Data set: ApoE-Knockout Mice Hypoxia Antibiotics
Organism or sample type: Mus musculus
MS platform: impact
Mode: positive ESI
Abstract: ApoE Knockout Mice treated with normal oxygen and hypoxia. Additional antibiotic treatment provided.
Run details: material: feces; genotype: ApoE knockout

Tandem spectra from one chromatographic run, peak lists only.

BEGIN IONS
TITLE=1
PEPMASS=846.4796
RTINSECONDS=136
126.0219 18
213.1691 8
227.1427 9
267.1758 15
313.1774 8
319.2381 15
331.1904 14
337.2506 37
338.2563 20
462.2658 100
463.2692 46
464.2744 17
480.2765 51
481.2782 7
482.2926 14
498.2850 20
499.2981 9
516.2951 8
END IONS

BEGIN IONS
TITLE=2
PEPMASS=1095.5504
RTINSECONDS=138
126.0230 6
204.0871 7
337.2501 18
338.2503 5
360.1920 5
378.2010 5
462.2663 100
463.2721 32
464.2782 16
465.2831 8
480.2769 40
481.2769 19
482.2862 9
498.2883 40
499.2924 12
516.2932 11
517.3001 7
841.4423 5
END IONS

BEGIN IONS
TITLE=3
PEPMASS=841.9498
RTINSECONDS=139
136.0753 42
192.1066 20
215.1401 23
233.1288 24
237.1230 36
238.1291 22
247.1069 88
248.1135 22
261.1255 38
265.1183 54
360.1912 100
361.1960 34
374.2097 21
378.2002 44
379.2038 23
463.2834 30
491.2857 26
596.3117 21
END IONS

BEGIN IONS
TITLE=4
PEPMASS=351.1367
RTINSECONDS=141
119.0834 6
145.0981 5
159.1148 6
161.1308 8
165.0632 6
173.1369 5
174.0915 100
177.0937 5
187.1473 7
188.1075 7
189.1183 11
199.1141 7
205.0552 5
206.0660 15
220.0774 23
221.0853 7
253.1976 5
285.1844 6
END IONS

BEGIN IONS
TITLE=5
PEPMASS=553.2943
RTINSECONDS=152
105.0706 39
109.1021 41
123.1138 52
130.0497 61
133.1010 85
144.1038 100
145.0990 56
151.0748 42
157.0530 41
161.1312 41
224.0960 51
243.1479 39
322.1985 48
333.2047 50
395.2903 59
452.2883 46
534.1755 45
553.2936 66
END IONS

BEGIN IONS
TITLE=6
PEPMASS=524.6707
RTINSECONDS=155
106.0653 36
114.0366 28
146.0598 13
160.0428 100
161.0479 8
163.0861 12
173.0697 12
191.0828 13
201.0652 24
208.1084 9
213.0654 11
217.0648 9
248.1076 12
259.0726 31
287.0839 10
305.1300 8
333.0890 48
334.0927 8
END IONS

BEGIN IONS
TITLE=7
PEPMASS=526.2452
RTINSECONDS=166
95.0839 7
106.0664 6
126.0211 8
154.0621 6
160.0403 8
182.0577 9
189.0906 8
197.0815 100
198.0842 7
203.1071 6
208.0685 6
221.0784 6
235.0984 13
237.1112 6
259.0760 7
263.1272 11
276.1284 7
351.2779 7
END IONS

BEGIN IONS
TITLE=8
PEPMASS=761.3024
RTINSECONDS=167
184.0737 36
241.1320 5
299.1390 100
300.1416 20
301.1441 3
457.1616 4
475.1692 57
476.1733 12
477.1798 3
END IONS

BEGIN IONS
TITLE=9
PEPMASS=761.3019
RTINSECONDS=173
184.0732 100
185.0753 7
241.1320 16
271.1387 3
299.1387 75
300.1404 16
457.1588 12
458.1560 5
475.1706 61
476.1732 25
477.1769 4
END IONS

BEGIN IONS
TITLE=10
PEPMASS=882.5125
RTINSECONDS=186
86.0965 3
104.1066 20
119.0546 4
184.0338 3
184.0741 63
185.0757 4
216.8147 3
258.1044 5
285.2466 4
397.1611 3
437.1927 6
450.2928 6
468.3048 100
469.3110 31
470.3028 6
606.2516 3
649.3402 3
END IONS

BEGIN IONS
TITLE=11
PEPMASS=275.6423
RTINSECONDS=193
104.1061 51
112.9909 33
125.0009 39
136.9321 17
149.0141 26
162.9451 22
167.0217 21
180.9559 40
184.0754 100
185.1189 29
190.9619 41
198.9716 22
208.9747 21
212.1067 24
216.9805 33
232.9475 21
241.1482 29
272.9920 24
END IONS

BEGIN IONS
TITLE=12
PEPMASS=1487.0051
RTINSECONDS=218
104.1073 8
184.0741 9
478.3290 3
496.3408 100
497.3435 20
498.3445 4
599.4397 3
991.6719 56
992.6743 26
993.6788 8
END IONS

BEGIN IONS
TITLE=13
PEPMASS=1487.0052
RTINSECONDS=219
104.1066 10
184.0739 12
478.3292 4
496.3401 100
497.3422 24
498.3453 5
599.4404 4
991.6707 41
992.6743 28
993.6750 6
END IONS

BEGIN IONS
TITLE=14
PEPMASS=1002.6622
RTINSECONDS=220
104.1073 43
184.0742 41
185.0760 3
258.1097 3
459.2489 35
460.2483 8
478.3271 4
496.3387 100
497.3425 25
498.3462 7
506.3594 4
508.3347 5
510.3506 4
518.3210 56
519.3239 16
520.3258 7
991.6683 12
992.6738 6
END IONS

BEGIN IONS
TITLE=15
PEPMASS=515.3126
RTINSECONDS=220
104.1068 45
146.9821 26
164.9932 3
176.9944 3
313.2732 27
314.2770 3
415.2224 4
459.2477 100
460.2508 9
478.3293 6
END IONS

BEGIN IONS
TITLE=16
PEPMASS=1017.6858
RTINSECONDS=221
104.1064 10
184.0740 100
185.0774 6
496.3388 47
497.3417 12
518.3196 5
522.3541 35
523.3593 8
1017.6838 10
END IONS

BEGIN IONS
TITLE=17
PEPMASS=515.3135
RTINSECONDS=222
86.0960 4
104.1062 36
124.9995 4
146.9811 24
176.9916 5
184.0721 4
185.0751 4
203.0050 5
221.0242 4
234.9876 3
240.1017 5
313.2735 23
314.2798 4
415.2264 4
457.2296 4
459.2475 100
460.2508 8
END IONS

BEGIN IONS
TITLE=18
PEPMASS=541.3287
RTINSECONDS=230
104.1064 34
146.9822 22
164.9941 5
184.0743 7
339.2242 3
339.2888 24
340.2938 4
441.2320 5
475.2082 4
485.2628 100
486.2657 12
504.3448 5
END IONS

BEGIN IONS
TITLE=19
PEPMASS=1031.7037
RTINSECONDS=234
104.1070 26
184.0737 56
185.0780 7
258.1121 3
492.3422 6
493.3496 4
504.3430 5
510.3546 86
511.3571 29
512.3595 8
522.3553 100
523.3599 27
524.3605 5
532.3395 3
544.3370 7
1031.7006 21
END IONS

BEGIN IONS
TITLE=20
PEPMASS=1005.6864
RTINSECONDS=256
104.1075 24
146.9823 6
184.0742 84
185.0734 6
329.2418 5
465.2413 7
487.2822 6
504.2963 5
506.3567 9
524.1938 5
524.2244 6
524.3698 100
525.3741 26
526.2899 8
526.3734 10
546.3488 7
549.2606 5
783.5652 6
END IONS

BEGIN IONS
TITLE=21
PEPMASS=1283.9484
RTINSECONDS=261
104.1070 7
184.0735 100
185.0751 6
506.3582 3
524.3702 38
525.3712 8
526.3785 3
538.3744 3
546.3508 6
760.4936 3
760.5811 30
761.5867 11
1283.9463 11
END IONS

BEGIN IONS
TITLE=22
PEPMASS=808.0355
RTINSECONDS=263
86.0954 5
104.1056 44
105.1121 6
146.9818 18
184.0741 25
185.1793 4
341.3034 7
443.2470 4
487.2794 100
488.2814 17
506.3663 8
543.8475 6
546.3518 81
547.3549 31
548.3589 8
625.5128 6
751.5184 5
806.0334 6
END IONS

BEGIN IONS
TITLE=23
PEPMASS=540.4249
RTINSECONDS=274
104.1069 24
123.1180 12
127.0638 7
178.1688 7
181.0243 10
184.0737 94
184.8909 8
258.1122 9
265.2654 7
283.2623 50
284.2599 8
340.3201 100
341.3227 35
342.3337 6
366.3325 12
485.2591 8
538.3845 12
540.4203 15
END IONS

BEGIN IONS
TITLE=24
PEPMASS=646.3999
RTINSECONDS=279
165.0895 4
199.0210 15
451.3537 3
469.3651 100
470.3676 40
471.3701 8
646.4006 9
END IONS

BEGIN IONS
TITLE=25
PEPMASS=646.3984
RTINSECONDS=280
105.1109 6
135.0835 5
160.0326 5
162.9962 6
184.0697 13
199.0196 18
234.1187 5
263.2518 5
348.1471 5
373.0446 5
412.0615 5
448.2332 5
451.3535 8
469.3626 100
470.3696 43
471.3662 8
644.0117 12
646.4028 12
END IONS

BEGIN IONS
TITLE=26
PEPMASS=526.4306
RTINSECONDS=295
81.0620 7
104.1053 12
124.9967 18
133.0868 8
133.9748 7
142.0925 8
155.0091 6
177.1097 15
184.0730 100
184.8907 6
185.0706 7
186.0855 10
258.1123 6
283.2595 7
341.3061 5
506.3643 5
524.3021 7
524.3718 10
END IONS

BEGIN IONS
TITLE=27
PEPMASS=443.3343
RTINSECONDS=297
86.0991 3
121.1059 3
135.1183 4
137.0954 3
163.0094 2
165.0647 4
165.0889 4
175.1514 3
176.9895 2
189.0016 2
201.1229 3
203.1784 4
229.0940 3
296.3444 3
411.3383 3
443.3339 100
END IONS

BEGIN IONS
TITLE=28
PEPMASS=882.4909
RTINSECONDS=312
102.0928 6
104.1108 6
173.0257 6
211.1519 6
267.1727 6
268.0118 6
283.0200 10
283.9993 11
284.9976 7
286.0024 6
303.9515 6
305.9805 100
306.9809 13
373.2062 6
403.2710 6
657.3826 6
709.3841 6
882.4904 23
END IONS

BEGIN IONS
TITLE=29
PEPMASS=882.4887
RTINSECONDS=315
86.0990 7
103.0872 7
104.1128 7
139.1149 9
184.0772 8
204.0906 6
283.9839 8
303.9850 10
305.9813 100
306.9810 19
307.9860 21
397.2047 7
562.9541 8
578.5291 8
603.5272 10
605.5523 15
737.4793 7
882.4988 20
END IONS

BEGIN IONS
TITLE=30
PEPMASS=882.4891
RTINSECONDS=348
104.1076 9
144.0696 9
146.9754 8
157.1312 8
184.0744 13
186.0774 8
203.8915 8
283.0251 21
289.9854 14
305.9801 100
306.9789 25
307.9796 16
313.2707 14
534.0134 8
577.5118 14
604.2625 9
627.2443 9
882.4933 31
END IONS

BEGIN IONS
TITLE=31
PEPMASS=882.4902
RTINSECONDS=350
146.9821 16
167.1769 10
212.1427 9
240.2368 8
283.0182 12
284.9882 15
289.9889 11
303.9818 16
305.9797 100
306.9808 45
307.9838 10
308.9965 9
328.0541 9
539.5174 9
561.2780 9
605.5393 14
782.5618 11
882.4929 50
END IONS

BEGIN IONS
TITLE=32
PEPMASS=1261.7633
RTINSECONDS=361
98.0511 6
138.0563 5
139.0516 5
168.0654 7
184.0739 6
186.0742 29
187.0782 14
204.0869 97
205.0878 9
223.0549 5
366.1377 100
367.1425 20
368.1368 8
572.3629 5
572.5212 7
740.5563 6
782.5596 8
783.5807 9
END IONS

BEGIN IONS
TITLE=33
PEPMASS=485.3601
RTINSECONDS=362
255.1600 4
485.3581 100
END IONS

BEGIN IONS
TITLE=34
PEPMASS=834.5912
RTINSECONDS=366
86.0975 12
117.0727 11
146.9812 24
164.9942 13
184.0737 100
305.9825 15
575.4944 12
631.5632 13
649.5215 14
650.5142 13
651.4661 10
651.5263 21
652.5387 14
654.6130 11
773.5190 11
775.5229 15
832.5760 13
834.5941 18
END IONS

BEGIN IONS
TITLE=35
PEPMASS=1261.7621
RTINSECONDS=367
97.0322 8
138.0567 7
144.0632 11
168.0661 21
184.0773 17
186.0781 32
204.0867 83
305.9789 7
366.0784 9
366.1393 100
367.1427 14
528.1760 7
554.5073 9
572.5386 8
782.5281 10
782.5696 19
808.5592 7
810.5901 8
END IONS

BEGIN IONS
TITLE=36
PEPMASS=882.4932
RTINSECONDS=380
95.0881 7
189.0912 5
264.8732 5
265.2493 8
285.9944 7
287.0023 6
303.9855 12
305.8885 8
305.9810 100
306.9801 21
307.9706 8
366.1346 5
525.1512 5
603.5237 5
604.1992 5
605.5443 7
865.0215 5
882.4908 33
END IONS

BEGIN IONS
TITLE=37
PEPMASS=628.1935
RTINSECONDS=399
167.0544 18
223.0637 91
224.0632 16
225.0438 52
266.9978 15
268.9790 13
281.0508 18
285.0100 52
299.0613 76
300.0638 22
301.0599 13
303.0226 27
355.0691 100
356.0684 36
357.0660 19
359.0284 35
371.0997 17
373.0793 21
END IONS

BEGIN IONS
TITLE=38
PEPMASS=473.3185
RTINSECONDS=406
199.0974 11
201.1681 10
204.1447 10
215.1301 11
216.1384 16
229.1395 11
242.1515 14
256.1615 14
258.1854 100
275.1541 12
388.2211 10
413.2599 15
415.2351 11
441.2509 11
443.2658 17
444.2731 24
456.2978 14
473.3169 20
END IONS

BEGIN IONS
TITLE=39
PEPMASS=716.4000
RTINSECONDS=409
119.0855 100
120.0880 13
129.0532 7
133.0644 13
184.0735 7
197.0300 6
199.1116 9
221.1038 5
237.0968 9
251.1135 6
253.1236 6
269.1166 6
303.1788 27
304.1804 6
395.2023 5
417.2318 5
497.1993 5
699.3700 5
END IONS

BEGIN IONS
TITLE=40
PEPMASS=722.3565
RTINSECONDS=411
111.0457 11
121.0970 12
126.0041 12
143.0912 14
175.0929 11
175.1308 17
184.0742 30
185.0665 20
254.1301 12
283.2862 16
313.2635 12
369.3535 12
551.3282 14
563.3745 11
606.9330 11
614.1415 11
685.4391 28
722.3563 100
END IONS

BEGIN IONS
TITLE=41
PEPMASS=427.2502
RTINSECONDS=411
179.0023 27
194.9974 39
196.9756 17
197.0101 18
198.9925 22
210.9939 16
213.0082 28
214.9855 22
229.0024 27
231.0162 26
232.9962 68
233.9954 26
247.0128 100
247.0632 15
263.0582 15
265.0761 15
281.0724 14
427.2513 30
END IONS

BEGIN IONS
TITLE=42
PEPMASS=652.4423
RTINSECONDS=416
95.0843 7
166.0818 6
218.1540 100
219.1565 23
236.2318 13
252.2698 6
264.2672 27
265.2714 7
266.2849 8
282.2780 6
283.2867 8
300.2836 9
314.2864 7
435.2262 8
435.2989 93
436.2980 35
437.3018 17
636.4130 9
END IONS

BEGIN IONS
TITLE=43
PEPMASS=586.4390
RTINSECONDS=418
135.1067 10
252.2703 8
282.1625 15
299.1387 16
306.1271 22
307.1086 8
311.1877 9
362.1869 17
418.2552 38
419.2521 16
427.2404 13
474.3085 100
475.3158 20
525.2603 8
530.3712 46
531.3743 32
584.4988 9
586.4427 21
END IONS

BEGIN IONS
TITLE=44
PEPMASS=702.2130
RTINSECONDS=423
167.0553 22
223.0637 64
224.0648 16
225.0445 23
266.9989 17
285.0093 31
297.0810 18
299.0613 74
300.0618 18
303.0197 17
355.0700 100
356.0704 36
357.0676 21
359.0270 55
360.0268 17
371.0999 32
373.0819 24
429.0883 28
END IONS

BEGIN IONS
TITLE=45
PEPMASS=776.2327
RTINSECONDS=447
167.0563 14
184.0731 17
223.0643 30
225.0434 12
281.0537 12
285.0105 17
297.0839 17
299.0616 60
300.0601 16
303.0192 14
341.0193 15
355.0688 100
356.0706 25
357.0680 12
359.0287 55
371.1010 29
373.0822 17
429.0868 18
END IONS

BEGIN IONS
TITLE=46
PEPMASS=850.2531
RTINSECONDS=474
167.0564 18
223.0656 26
239.0950 13
281.0539 12
285.0094 25
299.0621 44
300.0605 14
303.0211 14
341.0170 14
355.0701 100
356.0732 30
357.0720 27
359.0262 44
360.0321 14
361.0236 14
371.0994 45
373.0882 18
429.0804 14
END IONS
